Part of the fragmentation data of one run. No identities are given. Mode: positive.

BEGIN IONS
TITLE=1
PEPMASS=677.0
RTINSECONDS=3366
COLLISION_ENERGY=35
658.3 100
645.5 31
659.4 20
595.7 19
657.3 17
633.7 17
666.2 14
612.6 14
615.1 13
383.3 12
570.4 11
503.6 11
522.2 11
626.0 10
643.4 9
505.2 7
542.1 7
644.1 7
598.8 7
627.4 7
635.9 6
661.2 5
547.2 5
484.2 4
531.1 4
506.2 4
493.1 4
630.6 3
END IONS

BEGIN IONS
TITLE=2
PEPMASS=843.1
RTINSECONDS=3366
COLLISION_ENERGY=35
815.5 100
824.6 50
613.2 35
810.4 27
806.5 20
531.4 19
788.9 13
535.9 12
564.2 12
768.5 10
END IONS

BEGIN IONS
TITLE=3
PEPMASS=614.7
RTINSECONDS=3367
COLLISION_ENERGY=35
596.1 100
578.6 33
582.2 28
586.3 25
438.3 23
556.4 22
386.2 20
573.2 18
596.9 17
343.3 17
567.4 16
383.3 15
297.1 14
543.9 13
583.5 13
555.2 13
294.9 12
413.1 11
470.2 11
239.5 11
377.3 11
490.2 10
350.3 9
532.5 9
597.5 8
539.3 8
534.0 7
308.1 7
END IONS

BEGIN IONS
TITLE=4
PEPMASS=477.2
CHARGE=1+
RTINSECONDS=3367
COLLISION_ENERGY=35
229.2 100
459.3 39
271.0 29
211.1 24
255.1 22
325.3 21
403.7 20
436.1 18
359.1 16
458.4 12
272.1 11
431.2 10
427.2 10
265.2 9
390.4 8
460.1 8
279.3 7
441.2 7
259.2 7
410.1 7
148.9 7
263.2 6
330.2 6
397.4 6
334.3 6
341.3 6
311.4 5
419.3 5
END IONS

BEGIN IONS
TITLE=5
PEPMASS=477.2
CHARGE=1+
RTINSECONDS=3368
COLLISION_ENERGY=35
229.1 100
459.1 76
211.1 36
449.5 16
237.1 15
440.7 13
460.1 13
175.1 8
333.4 8
468.5 8
389.5 8
271.2 7
298.6 7
458.3 6
477.4 6
414.3 6
438.6 5
447.0 5
412.9 5
217.0 5
319.2 4
167.0 4
329.5 4
419.0 4
396.8 4
295.0 4
359.3 4
205.1 4
END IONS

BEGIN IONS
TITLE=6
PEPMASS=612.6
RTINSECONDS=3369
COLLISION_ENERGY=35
589.2 100
593.9 71
595.5 54
297.1 44
439.2 43
288.9 37
481.6 34
268.3 33
580.1 32
281.2 31
321.2 28
574.9 27
237.4 27
282.0 26
432.9 25
498.2 24
202.0 24
461.4 23
514.3 23
301.1 23
435.3 21
267.2 19
568.2 19
508.4 19
365.2 18
367.2 17
567.3 17
450.2 17
END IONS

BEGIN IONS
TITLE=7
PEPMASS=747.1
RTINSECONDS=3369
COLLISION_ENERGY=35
737.7 100
572.9 70
540.5 61
728.6 58
655.5 57
531.2 54
715.7 52
626.3 38
709.1 31
584.0 30
729.3 29
428.9 27
662.0 26
301.1 26
463.2 24
645.2 24
439.4 23
427.3 21
220.1 21
425.2 20
320.1 17
406.1 15
584.9 15
661.3 15
679.4 14
464.2 11
365.0 10
646.5 8
END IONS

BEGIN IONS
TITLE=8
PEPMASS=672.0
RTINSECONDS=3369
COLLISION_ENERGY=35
639.2 100
640.3 86
627.4 59
658.0 29
653.4 25
543.8 24
532.2 21
647.7 21
542.1 18
443.4 18
317.0 18
635.9 17
411.0 15
527.0 14
498.4 14
553.3 13
595.3 12
447.4 11
580.3 11
425.0 11
602.1 11
651.4 9
634.0 9
610.7 8
371.3 8
523.7 8
365.0 8
488.3 7
END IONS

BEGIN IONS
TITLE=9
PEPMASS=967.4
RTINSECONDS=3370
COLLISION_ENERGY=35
949.9 100
653.3 88
942.0 78
949.1 65
923.6 49
930.7 46
920.8 39
560.1 38
642.5 35
399.1 22
699.1 17
527.6 14
END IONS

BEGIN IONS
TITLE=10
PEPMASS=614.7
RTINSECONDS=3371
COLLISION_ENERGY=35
597.6 100
540.7 47
416.9 45
586.1 38
579.5 33
422.4 29
568.2 28
391.5 27
555.4 26
308.9 26
558.8 23
455.3 23
452.8 21
596.4 20
573.5 20
582.2 19
485.5 19
303.4 17
533.7 17
198.8 16
508.9 16
420.9 15
523.9 14
457.1 13
569.1 13
237.1 13
594.5 11
539.4 10
END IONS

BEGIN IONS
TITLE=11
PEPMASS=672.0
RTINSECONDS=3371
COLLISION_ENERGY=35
639.2 100
627.2 34
652.8 25
628.3 24
653.6 15
585.2 13
460.7 12
347.2 10
408.2 10
227.1 9
251.1 9
412.3 9
598.3 9
640.3 7
398.2 7
316.9 6
367.3 6
548.9 6
642.5 6
535.7 5
635.5 5
516.3 5
608.7 5
590.5 5
433.4 5
594.3 5
455.3 5
269.1 5
END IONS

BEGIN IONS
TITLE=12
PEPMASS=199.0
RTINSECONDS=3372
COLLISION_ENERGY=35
82.9 100
157.9 94
97.0 86
111.0 77
181.1 71
68.9 57
95.0 56
120.9 52
107.0 47
92.9 46
80.9 46
99.9 29
114.0 26
66.8 25
128.0 24
180.1 24
163.0 21
78.9 21
139.0 19
97.9 19
71.9 16
85.0 16
83.9 16
95.9 16
108.9 15
70.8 15
107.9 15
112.0 15
END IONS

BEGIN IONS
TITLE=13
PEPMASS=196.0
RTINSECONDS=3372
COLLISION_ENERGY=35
154.9 100
177.9 50
151.9 19
139.0 19
168.1 18
175.4 16
137.0 13
179.1 13
137.8 12
154.2 12
134.0 10
150.2 6
166.1 5
149.4 5
160.1 5
136.0 5
70.0 4
172.7 4
81.0 3
85.7 3
78.8 3
181.3 3
113.0 3
132.8 3
164.6 2
148.1 2
127.0 2
161.3 2
END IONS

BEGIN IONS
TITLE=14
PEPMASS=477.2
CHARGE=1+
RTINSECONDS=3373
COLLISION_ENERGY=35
230.2 100
229.1 69
271.3 41
330.3 35
413.6 27
145.0 25
432.0 25
337.0 25
468.6 17
293.2 16
212.0 15
231.0 15
460.2 15
267.1 14
309.1 14
388.5 14
435.3 14
254.5 14
429.2 14
163.1 12
319.2 11
300.9 11
335.2 10
420.2 10
155.2 10
375.8 10
205.1 9
316.1 9
END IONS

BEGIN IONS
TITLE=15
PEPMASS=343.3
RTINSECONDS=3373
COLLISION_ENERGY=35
325.2 100
307.2 4
326.2 3
301.8 3
END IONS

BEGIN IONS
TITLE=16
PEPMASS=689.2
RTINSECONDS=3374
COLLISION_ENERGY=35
657.1 100
639.2 37
671.1 31
452.1 7
636.4 3
613.1 3
607.7 3
470.2 3
434.5 2
END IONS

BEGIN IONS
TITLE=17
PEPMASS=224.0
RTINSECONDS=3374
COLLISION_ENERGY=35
182.9 100
206.0 16
207.0 13
208.0 8
200.7 6
164.1 4
177.9 3
192.9 2
END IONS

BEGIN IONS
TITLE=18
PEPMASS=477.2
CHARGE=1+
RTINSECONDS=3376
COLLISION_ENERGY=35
230.2 100
460.1 92
433.6 56
419.5 55
441.4 48
241.9 35
464.0 22
263.0 21
224.7 20
461.2 19
284.3 19
459.2 16
468.6 16
450.3 15
327.3 14
149.0 12
137.2 12
249.3 11
362.2 11
437.9 11
273.7 10
255.3 10
146.2 10
210.7 10
463.2 9
228.1 8
170.3 8
185.1 8
END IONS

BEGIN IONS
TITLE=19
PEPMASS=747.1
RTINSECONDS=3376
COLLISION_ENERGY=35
729.3 100
700.8 63
661.2 62
625.4 56
667.1 54
728.6 52
463.9 36
568.5 36
545.2 35
617.3 33
688.6 31
656.8 29
546.2 24
618.3 23
702.1 23
670.4 22
374.4 21
701.5 20
710.7 17
428.4 13
562.3 13
END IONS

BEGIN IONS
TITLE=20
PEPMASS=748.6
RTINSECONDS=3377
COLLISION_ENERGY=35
683.1 100
667.3 91
728.3 74
714.9 72
656.9 66
730.5 65
716.2 55
660.1 50
670.6 47
604.3 46
712.4 45
663.2 41
586.6 40
574.1 39
704.8 39
731.5 38
658.7 35
662.3 33
434.3 33
585.9 32
567.1 30
446.6 25
601.2 23
END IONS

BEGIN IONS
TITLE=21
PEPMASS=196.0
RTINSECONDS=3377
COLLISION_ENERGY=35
154.8 100
178.0 35
139.0 33
137.9 11
150.0 6
119.0 6
135.8 5
186.8 5
97.9 4
149.1 4
166.8 4
181.1 3
168.0 3
89.8 3
184.2 3
147.9 3
160.9 3
95.0 2
133.2 2
151.9 2
END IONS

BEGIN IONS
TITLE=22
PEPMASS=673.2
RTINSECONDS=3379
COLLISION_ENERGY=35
641.1 100
655.4 84
383.4 23
629.0 21
501.3 20
654.3 19
583.9 19
493.1 17
664.1 16
632.1 16
582.7 13
454.9 12
492.2 11
568.6 11
520.5 11
509.2 11
617.3 10
292.3 10
411.2 9
645.4 9
587.2 8
351.2 8
434.3 7
466.2 7
543.2 7
357.1 6
429.0 6
658.2 6
END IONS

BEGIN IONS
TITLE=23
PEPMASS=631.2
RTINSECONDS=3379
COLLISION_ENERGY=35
599.3 100
613.0 23
361.1 20
337.1 17
464.9 11
253.1 10
382.9 9
587.2 9
613.7 9
449.1 7
319.1 7
447.1 7
295.2 7
347.3 7
225.1 6
277.2 5
595.2 5
501.1 5
379.3 5
269.1 5
482.8 5
488.8 5
287.3 4
368.7 4
437.2 4
407.0 4
355.3 4
288.9 4
END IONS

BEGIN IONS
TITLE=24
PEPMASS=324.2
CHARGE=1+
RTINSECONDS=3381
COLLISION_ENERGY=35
268.2 100
212.1 3
END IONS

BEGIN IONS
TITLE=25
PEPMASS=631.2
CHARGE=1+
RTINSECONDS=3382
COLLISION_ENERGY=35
599.2 100
613.2 19
360.9 12
253.1 11
294.9 10
269.2 10
501.0 9
483.2 7
383.3 7
407.2 7
289.1 7
559.2 7
224.9 6
480.3 5
405.0 5
425.1 5
503.2 5
587.3 5
365.0 5
303.2 5
454.9 4
465.1 4
595.0 4
355.0 4
371.2 4
490.9 4
445.5 4
403.3 4
END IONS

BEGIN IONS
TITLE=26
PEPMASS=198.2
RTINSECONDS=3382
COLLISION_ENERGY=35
82.8 100
97.0 89
106.9 52
121.0 51
68.9 48
80.9 45
94.9 45
111.0 41
92.9 35
99.8 33
180.0 33
78.9 26
114.0 26
71.9 20
125.0 20
162.9 20
66.9 20
128.1 19
85.8 19
109.0 15
156.0 15
96.4 12
135.0 12
123.0 10
142.0 10
181.0 9
71.0 8
124.0 8
END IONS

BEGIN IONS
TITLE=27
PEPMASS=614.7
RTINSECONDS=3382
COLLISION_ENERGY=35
596.2 100
597.2 80
289.5 69
452.5 42
564.7 42
485.1 37
307.9 37
413.4 36
256.8 32
465.4 32
286.2 30
380.8 28
284.0 27
573.6 24
468.4 22
438.8 21
578.0 20
415.6 20
467.0 19
585.4 17
565.3 16
254.1 15
371.1 14
462.4 14
478.8 14
283.1 14
534.4 11
306.1 11
END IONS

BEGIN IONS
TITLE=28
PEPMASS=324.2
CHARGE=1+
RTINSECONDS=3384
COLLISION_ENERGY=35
268.1 100
212.1 3
END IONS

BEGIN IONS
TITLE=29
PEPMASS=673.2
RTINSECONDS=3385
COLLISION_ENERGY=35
655.2 100
641.3 30
656.7 17
637.7 14
613.4 14
538.9 13
623.2 12
528.9 10
438.2 9
396.1 8
660.0 8
228.9 7
636.9 7
557.5 6
425.1 5
271.1 4
575.0 4
287.2 4
583.2 4
383.3 3
585.0 2
END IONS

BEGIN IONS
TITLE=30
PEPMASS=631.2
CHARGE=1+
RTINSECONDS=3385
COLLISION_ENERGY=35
599.3 100
383.1 20
613.2 17
361.1 15
407.0 12
288.9 12
337.3 11
253.1 7
295.2 7
447.0 7
364.9 5
373.5 5
371.1 5
287.2 5
595.1 4
339.1 4
303.1 4
545.2 4
277.2 4
317.1 4
405.3 4
430.5 4
242.9 4
343.3 3
425.1 3
587.5 3
355.0 3
585.1 3
END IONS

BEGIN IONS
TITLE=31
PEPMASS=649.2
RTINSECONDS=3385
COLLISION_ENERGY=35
617.3 100
631.2 91
630.5 27
525.9 19
616.5 17
496.9 16
543.0 13
588.2 12
494.4 12
496.0 11
621.7 9
567.6 9
313.3 9
459.9 8
303.3 7
492.4 7
528.4 7
480.6 6
342.6 6
493.4 6
595.5 6
476.1 6
612.8 6
486.5 5
515.3 5
306.1 5
331.5 5
510.4 5
END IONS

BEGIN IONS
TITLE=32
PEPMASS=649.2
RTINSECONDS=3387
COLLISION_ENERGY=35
617.3 100
631.0 39
492.2 30
526.3 23
411.0 20
486.9 12
628.3 10
512.1 10
525.0 8
493.9 7
510.8 6
474.8 6
344.6 5
599.0 4
488.0 4
575.2 4
603.0 4
616.3 3
325.9 3
417.3 3
478.0 3
482.1 3
514.0 3
563.2 2
409.1 2
260.1 2
389.2 2
625.2 2
END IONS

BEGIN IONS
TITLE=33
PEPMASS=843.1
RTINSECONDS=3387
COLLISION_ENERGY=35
622.6 100
602.4 93
714.8 74
461.3 54
822.8 46
556.6 33
830.3 30
652.3 27
548.4 23
501.4 22
824.4 22
510.3 21
811.2 10
END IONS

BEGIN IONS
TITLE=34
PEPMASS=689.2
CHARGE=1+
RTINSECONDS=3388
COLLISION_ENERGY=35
657.2 100
639.2 62
671.2 37
452.3 23
434.1 10
656.5 10
670.4 9
470.1 7
638.2 6
658.1 4
653.2 4
296.1 4
645.4 3
466.5 2
643.2 2
664.4 2
END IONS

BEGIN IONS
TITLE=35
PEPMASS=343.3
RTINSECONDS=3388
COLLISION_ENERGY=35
325.2 100
307.2 5
302.1 3
249.1 2
END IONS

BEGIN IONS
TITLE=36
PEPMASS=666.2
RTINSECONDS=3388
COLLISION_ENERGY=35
648.3 100
597.9 89
630.9 78
365.3 66
253.1 60
443.0 52
273.3 45
442.3 45
501.3 43
503.7 41
650.2 38
410.8 38
624.5 37
575.6 34
613.2 29
576.5 28
215.2 27
636.0 27
313.2 26
498.4 26
361.3 26
337.0 21
574.2 19
349.1 19
573.5 17
604.6 17
612.4 17
406.6 17
END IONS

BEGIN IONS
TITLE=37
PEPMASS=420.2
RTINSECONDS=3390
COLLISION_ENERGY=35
248.9 100
284.1 87
137.0 44
357.2 36
402.3 35
385.1 29
371.0 29
353.2 25
367.2 14
339.3 13
348.8 12
375.2 8
363.7 8
331.0 7
250.0 7
403.1 6
372.8 6
300.2 6
318.1 6
195.0 6
323.4 5
329.7 4
230.9 4
313.3 4
374.3 4
388.9 4
265.9 4
360.3 4
END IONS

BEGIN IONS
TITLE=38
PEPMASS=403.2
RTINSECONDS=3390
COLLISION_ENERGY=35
385.0 100
367.2 20
336.1 9
385.9 9
361.7 8
382.6 7
211.2 7
361.0 7
322.6 6
320.6 5
255.2 4
329.2 4
372.8 4
365.4 3
253.4 3
123.0 3
357.1 3
349.3 3
136.8 3
185.2 3
319.5 3
283.5 3
265.2 3
279.9 3
263.1 3
368.4 2
213.1 2
271.1 2
END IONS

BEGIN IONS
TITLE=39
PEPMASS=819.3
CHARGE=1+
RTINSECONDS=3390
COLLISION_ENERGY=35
657.1 100
625.2 14
775.1 7
787.0 5
531.8 3
657.7 3
800.9 3
783.1 3
END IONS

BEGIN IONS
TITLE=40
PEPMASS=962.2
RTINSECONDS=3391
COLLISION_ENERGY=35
653.6 100
800.2 91
712.3 89
852.3 43
719.1 40
889.1 34
861.2 34
475.3 30
833.3 30
897.5 27
929.4 18
799.2 14
914.8 11
944.0 11
END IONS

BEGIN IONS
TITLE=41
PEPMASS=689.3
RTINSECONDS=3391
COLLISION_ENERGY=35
657.1 100
671.1 41
639.3 29
452.2 6
434.3 5
653.2 5
672.0 2
END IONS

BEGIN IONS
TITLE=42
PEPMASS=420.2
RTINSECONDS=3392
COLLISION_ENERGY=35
284.0 100
248.9 83
137.1 38
385.0 25
357.2 23
371.2 22
402.4 21
230.8 11
353.2 11
367.0 10
281.3 7
356.3 7
266.8 6
335.6 5
339.2 4
323.3 4
411.8 4
286.1 3
263.2 3
374.4 3
151.9 3
376.2 3
346.2 3
220.4 2
349.9 2
403.6 2
271.2 2
END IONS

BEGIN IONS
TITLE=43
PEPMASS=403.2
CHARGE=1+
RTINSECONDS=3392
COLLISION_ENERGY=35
385.0 100
367.0 30
359.1 9
271.0 8
313.2 8
197.1 7
349.2 7
339.2 6
371.1 4
329.0 4
245.3 4
273.2 4
362.4 4
363.6 4
315.8 4
298.5 3
355.2 3
257.3 3
351.8 3
281.1 3
327.1 3
323.2 2
375.4 2
151.0 2
155.0 2
136.8 2
394.6 2
361.0 2
END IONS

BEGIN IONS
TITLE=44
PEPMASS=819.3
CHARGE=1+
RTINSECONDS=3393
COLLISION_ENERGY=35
657.2 100
625.2 5
617.8 3
789.0 3
753.4 3
819.3 3
285.1 2
800.6 2
END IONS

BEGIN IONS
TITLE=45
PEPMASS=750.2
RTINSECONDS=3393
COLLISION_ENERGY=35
731.2 100
602.5 59
679.8 46
718.4 34
714.8 29
613.8 25
693.7 22
706.5 22
601.3 21
327.4 19
552.1 15
714.0 12
587.7 12
230.1 12
732.4 10
482.1 10
705.7 10
652.8 8
END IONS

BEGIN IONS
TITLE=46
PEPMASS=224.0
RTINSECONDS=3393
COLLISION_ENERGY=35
182.8 100
208.0 12
206.0 11
207.1 6
195.9 4
200.8 4
164.1 3
178.0 3
END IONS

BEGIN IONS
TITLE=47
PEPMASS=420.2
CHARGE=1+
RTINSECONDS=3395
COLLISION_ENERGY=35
284.0 100
248.9 85
385.0 25
137.0 24
357.2 17
230.9 13
367.1 11
339.2 11
402.3 9
371.3 8
266.2 7
353.3 7
389.0 6
349.2 4
403.2 4
259.9 3
377.1 3
323.0 3
144.8 3
267.0 3
374.2 3
310.1 3
382.1 2
327.6 2
175.9 2
149.0 2
209.3 2
126.9 2
END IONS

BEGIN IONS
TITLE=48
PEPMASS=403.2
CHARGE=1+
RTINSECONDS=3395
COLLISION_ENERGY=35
385.1 100
367.1 14
137.0 7
329.1 6
315.3 5
349.3 5
361.3 5
389.2 5
304.5 5
281.0 4
394.0 4
311.0 3
366.4 3
367.8 3
361.9 3
249.0 3
343.2 3
354.2 3
132.8 3
372.9 3
357.3 3
336.3 3
168.7 3
247.0 2
212.2 2
195.0 2
370.9 2
394.7 2
END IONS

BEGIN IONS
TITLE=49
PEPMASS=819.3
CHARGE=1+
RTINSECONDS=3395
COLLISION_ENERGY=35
657.2 100
625.2 15
787.2 5
757.3 4
769.2 4
811.3 4
796.0 3
621.3 3
367.3 2
451.1 2
END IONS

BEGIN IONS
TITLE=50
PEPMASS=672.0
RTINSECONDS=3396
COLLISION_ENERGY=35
639.2 100
572.5 47
653.4 45
317.1 40
491.2 38
654.1 29
630.6 29
640.1 28
290.8 26
627.5 22
308.0 21
387.4 21
492.0 16
657.3 15
488.3 14
539.3 14
465.5 14
651.5 13
377.2 13
609.5 11
383.0 11
579.4 11
626.0 10
524.1 10
472.1 10
329.3 9
351.2 9
568.1 8
END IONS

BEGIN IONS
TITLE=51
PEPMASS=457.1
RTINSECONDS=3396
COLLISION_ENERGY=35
413.1 100
411.1 5
181.1 4
438.7 4
439.4 4
162.9 3
381.3 3
395.3 3
277.3 3
356.9 2
375.2 2
399.4 2
137.0 2
END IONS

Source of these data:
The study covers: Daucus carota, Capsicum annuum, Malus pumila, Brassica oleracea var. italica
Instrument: LTQ-FT (Thermo Fisher Scientific)
This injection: tissue: fruit; organism: Cucurbita maxima; isolate: KDRI2022_SE62_KP014
Data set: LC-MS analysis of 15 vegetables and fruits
